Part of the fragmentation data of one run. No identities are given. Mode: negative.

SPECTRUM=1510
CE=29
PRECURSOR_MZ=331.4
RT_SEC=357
M/Z | abundance
:-: | :-:
313.2 | 100
314.2 | 24
331.2 | 27

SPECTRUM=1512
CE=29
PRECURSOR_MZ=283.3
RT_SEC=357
M/Z | abundance
:-: | :-:
124.1 | 3
195.2 | 4
221.1 | 3
238.4 | 14
239.3 | 12
252.0 | 3
253.1 | 4
264.0 | 5
265.2 | 100
266.2 | 8
267.4 | 3
283.3 | 70

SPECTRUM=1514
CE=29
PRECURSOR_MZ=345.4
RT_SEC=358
M/Z | abundance
:-: | :-:
313.3 | 100
314.3 | 24
331.3 | 30
332.3 | 8

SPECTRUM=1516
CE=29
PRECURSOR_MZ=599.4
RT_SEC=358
M/Z | abundance
:-: | :-:
523.4 | 5
541.4 | 100
581.5 | 86

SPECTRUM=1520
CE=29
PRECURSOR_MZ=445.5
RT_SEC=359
M/Z | abundance
:-: | :-:
191.0 | 11
295.3 | 4
313.3 | 100
314.4 | 20
331.3 | 18
332.4 | 5
415.3 | 40
416.4 | 14
427.4 | 13
428.5 | 6

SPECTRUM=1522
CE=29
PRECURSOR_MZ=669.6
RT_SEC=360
M/Z | abundance
:-: | :-:
255.2 | 77
256.3 | 9
277.2 | 36
278.3 | 6
391.3 | 100
392.3 | 15
409.4 | 55
410.4 | 7
413.3 | 42
414.3 | 6
431.3 | 13

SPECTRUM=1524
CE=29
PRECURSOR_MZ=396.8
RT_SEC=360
M/Z | abundance
:-: | :-:
130.0 | 5
141.0 | 3
159.0 | 24
199.0 | 5
255.1 | 100
351.4 | 9
353.3 | 5
366.4 | 10
367.3 | 4
377.4 | 5
396.5 | 4

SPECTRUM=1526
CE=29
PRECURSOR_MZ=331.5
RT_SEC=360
M/Z | abundance
:-: | :-:
313.2 | 100
314.3 | 24
331.2 | 25

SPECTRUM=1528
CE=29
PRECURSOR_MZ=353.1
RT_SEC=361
M/Z | abundance
:-: | :-:
125.1 | 4
147.1 | 3
195.0 | 3
225.0 | 3
235.1 | 9
266.5 | 4
273.3 | 4
279.2 | 100
281.2 | 5
282.3 | 4
295.0 | 8
296.1 | 16
307.5 | 13
308.2 | 6
309.3 | 21
310.4 | 7
311.5 | 5
314.2 | 7
320.1 | 14
334.5 | 33
335.4 | 30
336.2 | 11
337.4 | 19
338.3 | 6
347.4 | 11
353.4 | 6

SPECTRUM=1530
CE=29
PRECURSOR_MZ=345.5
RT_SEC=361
M/Z | abundance
:-: | :-:
313.3 | 100
314.2 | 22
331.3 | 28
332.3 | 7

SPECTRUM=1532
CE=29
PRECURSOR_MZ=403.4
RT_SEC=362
M/Z | abundance
:-: | :-:
148.8 | 10
313.3 | 75
314.3 | 17
331.3 | 15
332.5 | 4
387.3 | 100
388.3 | 30

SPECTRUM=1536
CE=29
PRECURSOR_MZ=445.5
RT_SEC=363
M/Z | abundance
:-: | :-:
191.0 | 12
295.1 | 5
313.3 | 100
314.2 | 21
331.4 | 19
332.3 | 5
415.4 | 41
416.5 | 14
427.3 | 15
428.4 | 6

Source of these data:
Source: Nicotiana tabacum
Material: leaf
Method: LC-MS negative ion mode, Thermo LTQ
Strain: White Burley
Title: M-CMV infected Nicotiana tabacum
Repository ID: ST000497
